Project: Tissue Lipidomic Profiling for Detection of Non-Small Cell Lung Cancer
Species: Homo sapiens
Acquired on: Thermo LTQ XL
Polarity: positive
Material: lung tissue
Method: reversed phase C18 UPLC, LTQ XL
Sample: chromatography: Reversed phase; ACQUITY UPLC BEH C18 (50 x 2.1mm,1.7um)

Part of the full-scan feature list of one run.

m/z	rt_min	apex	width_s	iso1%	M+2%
620.6010	13.99	1.2e4	10	34	-
646.6156	13.99	6.2e3	25	35	-
804.5950	13.99	5.0e3	12	59	-
580.5719	14.01	3.4e4	11	24	-
734.5770	14.01	2.1e4	98	35	8
892.6831	14.01	1.1e4	16	42	-
822.6411	14.01	7.3e3	13	60	-
892.7020	14.01	7.1e3	16	62	-
1267.8323	14.01	4.5e3	13	77	40
386.3567	14.06	5.8e3	43	-	-
875.6943	14.06	5.4e3	16	-	-
780.6343	14.06	4.6e3	13	52	-
816.7174	14.06	4.5e3	14	-	-
780.5774	14.06	4.2e3	13	-	-
632.6059	14.11	6.0e4	11	20	-
777.6282	14.11	2.6e4	11	13	-
874.6769	14.11	2.3e4	11	50	-
664.6270	14.11	1.6e4	11	-	-
568.5704	14.11	1.2e4	13	-	-
798.6420	14.11	5.7e3	16	-	-
650.5770	14.11	5.0e3	11	-	-
1337.8845	14.15	6.1e4	11	33	16
662.5625	14.15	2.9e4	16	43	-
551.5080	14.15	1.3e4	11	28	-
867.6885	14.15	1.1e4	26	-	-
803.6594	14.15	6.9e3	13	-	-
775.6825	14.15	6.4e3	13	-	-
662.4960	14.15	5.7e3	11	-	-
747.6331	14.15	5.1e3	11	-	-
683.5070	14.20	2.6e4	11	31	-
341.3092	14.20	1.8e4	11	-	-
663.6084	14.20	1.3e4	16	-	-
805.6854	14.20	1.2e4	13	44	-
591.5015	14.20	1.1e4	16	32	-
805.7019	14.20	7.7e3	13	61	-
645.5521	14.20	6.1e3	13	41	-
683.5203	14.20	5.0e3	19	41	-
668.5506	14.20	4.9e3	16	-	-
165.6474	14.20	4.7e3	16	-	-
851.6772	14.24	1.5e4	16	24	-
